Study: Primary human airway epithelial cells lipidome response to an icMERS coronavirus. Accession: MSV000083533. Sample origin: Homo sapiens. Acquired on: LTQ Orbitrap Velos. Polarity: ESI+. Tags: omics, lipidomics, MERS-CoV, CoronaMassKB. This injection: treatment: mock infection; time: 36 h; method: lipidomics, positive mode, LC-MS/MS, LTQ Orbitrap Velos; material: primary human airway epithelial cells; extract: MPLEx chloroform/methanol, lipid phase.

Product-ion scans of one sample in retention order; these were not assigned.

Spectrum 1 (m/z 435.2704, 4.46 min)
417.3667;100
187.1486;59
322.9418;55
324.9248;23
321.0186;23
361.2455;22
418.3632;20
403.4318;17
377.2982;16
269.1915;14
315.2985;12
211.0234;11
209.0026;11
303.1769;10
239.1664;7
227.2116;7
235.1908;7
287.1121;7
322.1513;7
391.3126;7
355.4082;7
399.2885;7
329.1582;6
251.2710;6
427.4332;6
400.2871;6
213.1493;5
207.0968;5

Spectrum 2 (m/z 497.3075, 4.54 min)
479.2935;100
439.3163;35
437.2520;33
421.3103;25
488.4286;23
329.2329;18
438.4307;18
459.2405;17
409.2920;16
339.2025;15
403.2080;13
325.1024;13
462.4445;13
480.3988;12
365.2063;12
369.3973;10
187.1491;10
383.1542;10
309.1852;10
489.4509;9
251.1823;9
423.3970;8
195.1971;8
337.3174;8
461.1458;7
283.1843;7
351.2382;7
454.3019;7

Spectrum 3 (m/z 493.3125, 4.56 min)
475.3222;100
187.1396;94
484.5144;36
476.2932;34
435.4288;34
417.1609;29
271.1336;27
419.3408;19
405.2626;18
285.3180;15
448.5430;13
269.1771;13
433.2792;12
461.3467;11
458.2658;11
482.1203;11
363.2306;11
391.4253;10
421.3115;10
313.0861;9
457.5210;9
399.3318;9
431.2276;8
195.1582;8
445.3829;8
309.1372;8
349.3286;8
373.3497;7

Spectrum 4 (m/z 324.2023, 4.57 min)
105.0338;100
137.1687;70
122.0300;62

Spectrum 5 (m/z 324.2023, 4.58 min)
306.3043;100
289.2793;44
307.1556;35
253.1997;17
173.1869;15
282.2581;12
208.1353;11
308.7346;10
264.2420;10
248.2282;9
270.2198;9
139.0880;9
209.0776;9
171.0919;9
280.1516;9
169.1500;8
140.1611;8
246.2834;8
279.1640;7
141.0087;7
160.2055;7
250.2252;7
240.0173;7
247.2812;7
236.2165;6
277.2140;6
251.2322;6
157.0437;6

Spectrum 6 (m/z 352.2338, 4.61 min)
289.0770;100
334.2159;79
113.0070;66
97.0591;36
101.0218;26
111.0575;17
278.1978;16
99.0680;15
123.0565;11
271.0303;10
171.1364;10
255.2104;9
131.0268;8
335.2189;7
141.1049;6
179.1228;6
95.1326;6
231.1550;5
125.0354;5
181.0914;4
115.0972;4
137.1063;4
85.1068;4
139.1578;4
157.0767;4
317.1777;3
289.8077;3
307.2229;3

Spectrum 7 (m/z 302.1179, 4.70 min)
285.1680;100
267.2239;66
284.2500;25
239.1670;17
257.3224;10
213.2083;9
214.2327;8
266.2224;8
249.1973;8
185.1087;7
169.1353;7
97.1189;7
227.1666;6
256.2894;6
202.2259;5
260.1028;5
113.1297;5
139.1287;4
226.2716;4
159.1983;4
137.0955;4
203.0710;4
111.1415;4
242.3005;4
216.1558;4
225.1537;4
123.0939;4
286.1667;4

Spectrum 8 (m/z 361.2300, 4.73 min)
287.1184;100
343.1696;67
255.1840;47
213.1199;42
269.1527;34
332.2047;31
344.2099;30
197.1031;26
155.0850;26
271.1758;21
326.2917;19
211.1107;17
329.1847;17
229.0690;17
209.1298;12
316.2050;12
136.9782;11
325.2051;10
303.2655;9
301.1947;9
199.1263;9
123.0994;9
315.2354;8
195.0844;8
273.2988;8
302.2137;7
285.1299;7
298.1916;7

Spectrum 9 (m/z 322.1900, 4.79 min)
304.1861;100
228.0066;45

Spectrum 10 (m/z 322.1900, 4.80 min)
304.2126;100
305.1759;49
287.2097;29
276.2079;15
97.0755;14
264.3048;13
259.1731;13
278.2609;12
290.2775;11
222.1774;11
295.2726;11
181.1954;10
153.0280;10
294.3058;9
266.1830;9
191.1127;9
247.1893;9
204.0225;8
305.9889;8
280.2046;8
271.2711;7
172.1825;6
186.1989;6
208.2077;6
262.2592;6
219.1602;6
95.0877;6
277.1328;6

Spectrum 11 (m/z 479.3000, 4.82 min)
461.3039;100
421.2815;30
462.3243;28
403.3087;21
419.1451;20
405.2620;16
385.3003;13
467.3945;10
443.5199;7
450.9003;6
444.3170;6
351.3812;6
471.4779;6
369.2664;6
273.1974;5
447.3928;5
363.2293;5
459.3721;5
113.1288;5
231.2147;5
211.1817;5
365.1729;5
325.1406;5
434.2880;5
256.1661;5
309.0789;5
305.2187;5
389.2419;5

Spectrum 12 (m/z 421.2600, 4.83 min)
412.6705;100
403.3058;64
363.2087;25
404.2812;25
361.2374;19
345.2604;17
347.1688;11
413.3982;11
155.0724;10
291.2912;7
327.2211;7
215.0523;6
196.9887;6
195.1307;6
374.9582;6
319.1859;5
271.1443;5
251.1632;4
386.4201;4
289.0620;4
358.3431;4
391.0900;4
111.0751;3
231.9325;3
380.4254;3
305.1625;3
267.2430;3
281.1689;3

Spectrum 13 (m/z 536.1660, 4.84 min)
299.0620;100
281.0514;50
149.0450;47
415.0369;40
344.9766;22
167.0556;20
359.0288;17
223.0637;10
221.0845;10
239.0950;6
341.0179;6
225.0427;4
326.9659;3
355.0713;2

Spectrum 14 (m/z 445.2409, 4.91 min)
371.2142;100
195.0600;65
429.0508;64
253.1246;62
313.1344;36
311.2003;32
181.0371;25
136.9619;16
239.0978;15
427.2471;12
255.0939;11
297.1867;11
237.1330;10
183.0495;9
385.2343;7
353.2710;6
122.9649;6
436.2358;5
197.0684;5
307.1639;4
341.2089;4
140.0497;4
267.1754;4
387.1683;4
436.9242;4
211.1844;4
295.2275;4
179.0879;3

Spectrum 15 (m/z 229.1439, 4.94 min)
211.0495;100
96.0588;82
156.0835;66
183.1115;53
155.0597;26
193.1147;25
169.0511;21
201.1543;20
123.0509;18
212.1395;17
171.1723;11
187.0428;10
101.9874;10
184.0789;10
168.0545;9
141.1054;8
197.1651;7
138.0693;6
137.0550;6
139.1306;6
159.0304;5
99.1245;4
185.1544;4
173.1640;4
127.0531;4
56.0775;4
196.0692;4
182.1961;3

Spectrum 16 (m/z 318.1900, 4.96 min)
301.1786;100
300.2453;44
283.1929;27
255.1917;23
157.0195;23
102.1235;21
113.1215;15
169.1967;10
168.1809;8
99.0526;8
143.0773;7
203.2022;6
165.0957;6
276.2141;6
185.2190;5
256.2840;4
184.1931;4
141.1764;4
125.1462;4
179.1745;4
153.1642;4
183.1853;3
127.1416;3
165.8869;3
101.1352;3
211.1980;3
245.1959;3
265.2904;3

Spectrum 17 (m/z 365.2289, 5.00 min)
347.2874;100
305.2170;29
329.2495;27
307.2067;20
346.3780;19
289.3479;14
277.2495;12
291.2392;12
348.1790;12
119.1323;11
123.1158;11
330.2669;8
251.1860;7
271.3279;7
316.2157;7
231.2547;7
303.1826;6
267.1626;5
164.1130;5
246.1772;5
319.3483;5
127.0820;5
233.2288;5
311.3757;5
295.1839;4
269.2915;4
167.1319;4
157.0846;4

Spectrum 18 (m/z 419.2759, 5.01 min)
345.1768;100
401.3022;68
271.1046;53
213.0702;48
287.1199;48
255.1381;42
211.0519;34
275.2265;30
329.2571;30
297.2046;29
197.1135;29
227.0584;29
269.0826;28
195.0359;26
385.2614;25
221.1239;23
387.2386;21
327.1949;20
123.0173;18
402.4091;17
137.0681;15
384.3087;15
313.2142;15
331.1503;13
253.2520;12
293.2531;12
127.1185;12
361.2177;12

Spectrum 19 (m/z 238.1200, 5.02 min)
156.1033;100
180.0728;33
220.0974;17
219.2194;5
221.0930;4
192.0579;2
161.1068;2
156.8835;2

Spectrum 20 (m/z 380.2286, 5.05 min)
363.2398;100
321.1841;35
307.2897;18
323.2947;18
251.2532;12
193.1241;11
293.1646;11
364.2140;10
249.2105;10
339.3115;10
233.2198;9
335.2759;9
345.2362;8
275.1619;7
209.0959;7
223.0960;7
346.2260;7
283.1094;7
291.2554;6
123.0849;6
337.1982;6
305.2275;6
349.2458;6
181.1532;6
237.1481;5
195.1402;5
309.2398;5
115.1344;5

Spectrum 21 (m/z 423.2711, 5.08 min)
347.2356;100
405.2983;61
365.2039;53
363.2775;32
329.2274;30
415.0622;14
213.1020;13
321.1844;11
345.3211;9
323.1600;9
335.2298;8
387.4406;7
269.3376;7
266.3303;7
139.1149;7
406.1865;7
179.0836;6
288.1946;6
349.2380;6
360.2667;6
304.1870;5
235.2556;5
311.2747;5
307.2691;5
279.2167;5
239.2370;5
222.2011;4
293.1387;4

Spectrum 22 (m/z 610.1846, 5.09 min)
355.0702;100
285.0098;28
299.0620;23
221.0844;22
239.0950;18
149.0450;15
281.0512;11
415.0368;10
400.9851;10
418.9953;9
167.0556;6
344.9769;5
225.0430;3
266.9989;3
184.0733;2

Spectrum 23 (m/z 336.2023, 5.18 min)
318.2289;100
319.2140;49
301.1485;19
97.0845;16
99.1294;14
123.1379;12
139.1345;12
113.1134;11
101.0807;10
115.1520;10
245.1639;9
276.2133;8
278.1897;8
131.0453;8
236.2773;8
273.2193;6
300.2706;6
290.2265;5
171.1383;5
285.2241;5
125.1451;5
280.2482;5
248.1752;5
262.2456;5
109.0957;5
295.2026;4
291.2532;4
181.1873;4

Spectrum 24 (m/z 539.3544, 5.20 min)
463.3087;100
522.3093;77
445.2621;68
215.0726;58
530.8467;56
521.4442;30
481.3198;27
506.2612;24
181.0783;19
123.0457;15
409.1721;12
427.2390;12
157.1351;9
283.1546;9
411.2731;8
444.0872;7
539.3611;6
479.1887;5
282.1534;5
531.5231;5
273.1786;4
137.1167;4
429.3151;3
284.1807;3
473.0544;3
465.2940;3
501.9555;3
295.2148;3

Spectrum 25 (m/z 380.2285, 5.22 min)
362.2203;100
363.1981;43
345.2720;29
123.0678;24
320.2491;15
115.1116;14
322.2667;11
344.2929;11
348.2886;9
97.1155;8
187.1628;8
141.1116;7
157.1555;7
250.1805;7
269.2061;6
352.1906;6
111.0382;6
308.1933;6
270.9022;5
336.2337;5
311.3515;5
99.0946;4
319.1693;4
292.2575;4
337.2412;4
364.1294;4
316.3867;4
287.2537;4

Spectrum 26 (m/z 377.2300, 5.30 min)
359.2010;100
342.2855;26
360.3060;16
317.2860;14
333.2347;12
265.1870;10
319.2106;10
301.3351;10
341.1721;10
368.7867;9
227.2872;8
289.1787;8
314.3120;8
213.1828;7
285.2287;7
287.0516;7
249.0233;7
171.0771;6
136.9990;5
315.2308;5
302.2288;5
123.0128;5
273.1549;5
345.1073;5
251.1024;5
286.1579;5
280.2118;4
303.2136;4

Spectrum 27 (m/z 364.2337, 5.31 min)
346.2663;100
347.1795;59
113.0201;35
290.1140;26
115.0245;19
329.2801;18
123.1265;16
328.3572;16
111.0882;13
99.1091;12
248.2169;12
271.1933;11
97.0928;11
301.1935;10
247.1870;9
322.2203;9
109.0724;9
345.2182;8
306.1607;8
304.0700;8
305.1496;7
141.1092;7
149.0782;7
318.7185;7
319.3825;7
171.1091;6
266.2031;6
167.0957;6

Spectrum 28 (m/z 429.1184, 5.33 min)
385.1487;100
341.0877;57
318.9431;23
411.1752;17
412.2947;14
355.2487;12
420.9699;7
281.2281;6
255.1802;6
297.2040;6
386.1032;6
369.2362;6
420.3000;6
295.2073;5
223.2793;4
237.1609;3
195.0666;3
382.4301;3
371.2380;3
181.1495;3
193.0921;3
253.2837;2
209.0986;2
267.1100;2
309.2487;2
197.1972;2
311.3338;2
393.2755;2

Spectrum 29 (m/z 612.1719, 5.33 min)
357.0680;100
355.0706;58
356.0706;38
149.0451;28
285.0103;28
221.0845;26
299.0623;24
287.0070;21
239.0948;18
301.0595;18
420.9963;13
286.0100;12
281.0511;11
223.0808;10
300.0633;10
402.9833;10
417.0360;9
241.0924;9
222.0854;7
283.0486;6
167.0549;6
240.0956;5
151.0408;5
133.0858;4
282.0528;4
416.0361;4
344.9754;4
346.9744;3

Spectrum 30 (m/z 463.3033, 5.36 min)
446.2057;100
445.2466;69
405.2404;35
389.2626;21
387.3747;20
255.2160;17
454.6699;15
403.2523;15
329.1548;12
427.3501;10
452.0787;10
369.2704;10
431.3573;8
269.1290;8
171.1589;7
375.2787;7
419.3512;7
428.3483;6
257.2837;6
271.2070;6
436.6777;6
215.1131;6
285.1401;5
267.1710;5
457.1216;5
297.1352;5
371.2985;5
452.7740;5

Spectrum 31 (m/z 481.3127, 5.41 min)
405.3121;100
423.3341;56
387.2381;47
463.3551;30
369.3058;20
157.0654;14
472.5286;11
123.1161;9
464.4271;8
215.2523;7
422.6981;7
421.2372;7
181.1226;6
371.3936;5
462.4749;5
349.3813;4
273.2613;4
295.2894;3
386.1548;3
137.0725;3
407.2841;3
393.3013;3
155.1210;3
353.3105;3
197.2105;3
424.1719;3
297.1954;2
229.2740;2

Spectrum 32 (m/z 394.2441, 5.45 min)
377.2546;100
376.2800;65
209.0832;20
336.2415;10
359.2402;10
331.2448;9
385.2914;8
334.2062;7
358.3540;6
99.0729;6
292.2478;6
97.0743;5
362.2484;5
343.2165;5
294.2120;5
101.1165;5
121.1062;4
346.3218;4
330.1483;4
141.0138;4
113.0352;4
137.1156;4
153.0853;4
179.1094;4
139.1093;4
123.0721;3
349.2857;3
191.1438;3

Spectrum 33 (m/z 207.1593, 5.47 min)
151.1094;100
133.0694;43
145.0902;36
189.1433;29
161.1408;10
179.2130;9
149.1014;7
113.0361;6
165.0881;4
119.1268;3
190.0166;3
163.1593;2

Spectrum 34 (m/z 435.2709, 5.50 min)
417.2405;100
323.0188;45
377.2042;38
426.4283;36
418.3510;25
320.9371;24
399.3200;20
361.1947;20
360.2922;19
390.2087;17
325.0128;16
389.2565;14
372.3260;14
329.2162;14
400.2364;14
391.2093;13
347.1823;13
375.3038;13
401.3144;11
379.0740;11
343.2500;10
429.3449;10
403.3028;9
255.1157;8
345.3078;8
213.0097;7
271.2781;7
303.2162;7

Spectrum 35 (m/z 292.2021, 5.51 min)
274.2523;100
209.1234;87
275.2212;61
256.2007;15
218.1357;14
250.2696;13
113.0484;11
131.1629;8
169.1247;8
232.2389;7
188.1891;7
257.1647;7
260.0686;5
210.0284;5
203.1237;5
204.2149;5
127.1094;5
234.2078;5
247.2754;5
172.1642;4
183.2247;4
263.2869;4
207.1343;4
192.1680;4
99.1268;4
246.1503;4
171.1915;4
170.1396;4

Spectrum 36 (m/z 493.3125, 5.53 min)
475.2552;100
493.3131;61
435.3285;49
419.2824;37
433.1915;30
476.2528;22
345.2828;20
285.2249;19
417.3210;18
457.3563;17
459.3825;17
399.4681;17
447.3715;16
461.3837;15
287.2578;14
271.1669;14
361.2395;13
255.2788;13
401.1962;12
211.2042;11
405.1645;11
385.2582;10
458.3319;10
269.1877;10
327.2653;10
363.2144;9
395.0589;9
303.2910;9

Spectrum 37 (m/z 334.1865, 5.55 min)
316.2663;100
317.2255;97
97.1154;31
299.1345;30
171.0994;30
101.1182;27
169.1312;22
113.0565;21
115.0962;21
111.0703;16
149.0423;15
271.1977;15
155.0167;13
131.0438;12
109.1180;11
141.1021;11
274.1801;11
289.1524;11
167.1602;10
123.1205;10
215.2352;9
125.0474;8
204.2331;8
127.0836;8
187.1516;8
283.1867;8
259.2231;8
185.1727;7

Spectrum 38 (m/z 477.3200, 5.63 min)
459.3360;100
403.2494;86
271.1231;54
460.2891;53
255.1176;42
450.4059;33
419.3944;30
211.0736;29
329.1960;28
468.7574;27
401.1841;26
269.1038;26
385.3638;25
383.1357;23
445.2803;22
417.1595;20
345.2728;19
213.0004;19
195.1430;18
285.1622;17
367.3167;16
197.0351;15
251.1415;15
253.1563;15
387.3135;14
313.2452;14
389.2549;13
441.3626;13

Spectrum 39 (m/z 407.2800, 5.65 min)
305.1690;100
323.1798;56
304.1660;34
322.1761;22
245.0726;7
291.0764;6
220.1080;6
307.2136;6
221.1118;5
116.1073;5
389.2288;4
140.1435;3
105.0335;3
102.1280;2
379.2493;2

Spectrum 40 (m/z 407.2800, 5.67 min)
305.1926;100
304.1838;64
389.2845;29
407.2807;12
390.3790;6
347.1816;5
323.1730;5
292.2877;5
388.3714;4
349.1996;4
307.1670;4
322.1324;3
88.1061;3
320.2633;3
235.1829;3
291.0589;3
306.0641;2
361.3804;2
333.2298;2
363.2997;2
273.1812;2

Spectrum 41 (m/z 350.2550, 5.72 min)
292.1554;100
332.1778;72
333.1633;34
315.2835;11
305.2299;11
304.1974;10
287.1588;10
248.1348;9
322.2758;9
115.0389;7
290.1638;7
113.1109;6
314.2921;6
293.2933;5
271.1832;5
123.1467;5
273.8173;5
143.1023;4
266.1799;4
308.1794;4
318.2470;4
250.1769;4
185.0995;4
157.1400;3
111.0377;3
97.1328;3
237.9913;3
101.1039;3

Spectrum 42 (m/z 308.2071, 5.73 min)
290.2586;100
291.1968;56
250.0547;13
280.2320;11
273.1733;11
234.2359;9
272.1245;8
169.1655;5
105.0587;5
113.1484;4
293.3334;4
276.9458;4
179.1429;3
227.1964;3
192.0739;3
206.9142;3
264.2499;3
262.3076;3
230.2623;3
281.1898;3
226.2135;3
292.0594;3
152.1794;3
119.1495;3
236.1983;3
146.1939;3
165.1402;3
273.7845;3

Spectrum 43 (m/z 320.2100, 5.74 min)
302.2066;100
303.1380;79
237.0958;28
246.1640;12
97.1146;12
195.1275;12
285.1899;11
99.0642;11
284.3373;10
227.0890;10
292.1775;9
274.2309;9
123.0978;9
125.1669;8
275.2670;8
156.8434;7
115.0021;7
141.1269;6
273.2898;6
225.2081;5
293.2538;5
201.0299;5
127.0621;5
260.2182;5
278.0148;5
301.1778;4

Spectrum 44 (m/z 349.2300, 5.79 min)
331.2005;100
291.2074;19
313.2489;16
332.2576;16
289.2220;13
292.3018;12
303.2388;11
305.2499;10
304.2253;7
185.1980;7
307.3092;6
123.1290;6
247.0676;5
321.3015;5
314.2981;5
273.1889;5
231.1646;5
149.0615;5
233.1550;4
277.2285;4
211.1931;4
317.2935;4
221.2080;4
225.1494;4
295.2353;3
265.1811;3
287.1899;3
155.2014;3

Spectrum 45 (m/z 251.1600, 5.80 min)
233.1316;100
209.1043;49
123.0863;20
205.0996;16
191.0979;14
215.1073;13
129.0175;12
223.1265;12
193.0875;9
187.1121;8
149.0731;7
175.0498;5
145.1448;5
167.1248;5
195.1050;5
113.0731;5
117.0716;5
179.0569;4
221.1324;4
234.1272;4
111.0513;3
163.0785;3
173.0726;3
85.0965;3
104.9967;3
121.1073;3
109.0948;2
177.2092;2

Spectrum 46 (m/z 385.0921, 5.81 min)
367.2771;100
311.2547;74
325.2438;65
255.1554;57
253.1796;52
237.2724;32
368.2859;31
297.2069;27
123.0341;26
195.2214;26
137.0192;19
197.1136;19
293.2898;16
366.3588;16
339.3181;15
269.2045;14
251.2556;13
213.2556;13
267.2603;13
211.1476;12
312.2744;12
139.1124;12
349.3379;12
177.1508;12
235.2389;12
357.3802;11
193.2361;11
310.3019;11

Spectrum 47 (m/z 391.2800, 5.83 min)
279.1596;100
149.0083;96
292.2237;68
373.2499;51
113.0829;43
374.2071;34
261.0923;23
360.3028;22
167.0684;20
331.2980;14
345.3409;11
382.9903;9
333.1925;6
313.2704;5
346.3170;5
303.1706;4
251.1090;4
359.2329;4
356.2659;4
347.2694;4
169.1953;4
317.2918;4
314.1544;3
328.3463;3
123.0163;3
315.3197;3
100.0975;3
349.3690;3

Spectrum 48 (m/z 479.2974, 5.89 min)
461.3197;100
470.8413;62
421.2448;59
419.3268;41
403.1297;33
385.2548;28
462.3541;21
405.1973;14
460.4075;13
137.1212;9
435.3123;8
345.2888;8
471.4679;8
215.1151;8
434.3114;8
443.4111;7
271.2268;7
307.2270;7
349.1846;7
404.2646;6
160.1517;6
433.4295;6
187.1340;6
413.2529;6
213.2224;6
392.3659;6
311.2765;6
365.1897;6

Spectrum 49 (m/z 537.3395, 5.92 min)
300.0623;100
299.0619;89
149.0449;82
281.0512;45
282.0515;44
345.9772;35
167.0555;30
416.0366;28
344.9763;26
150.0438;20
360.0291;16
419.8531;14
221.0846;11
359.0297;11
223.0635;10
239.0944;10
322.9171;10
225.0429;9
222.0846;8
168.0548;8
415.0367;7
224.0634;5
240.0961;5
342.0161;5
327.9644;4
226.0438;4
326.9658;4
360.8397;3

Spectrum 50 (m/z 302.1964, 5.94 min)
285.1400;100
284.2477;29
246.1207;20
275.2312;19
267.1456;15
227.1747;10
167.1710;9
95.1335;8
169.1463;8
157.0846;8
256.1964;7
97.1265;5
266.1862;4
259.2010;4
275.8589;4
251.1705;4
242.2216;4
173.1186;3
137.1443;3
225.1756;3
239.2083;3
113.0917;3
122.9943;3
245.0745;3
270.1879;2
196.2514;2
127.0658;2
109.1450;2

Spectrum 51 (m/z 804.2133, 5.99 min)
769.3792;100
787.3275;62
619.6821;27
786.5375;15
699.6819;4
770.3752;4
718.8553;4
793.3005;3
765.3910;3
717.9078;3
601.4734;3
795.9424;3
744.6294;3
634.2831;3
665.5718;2
620.5982;2
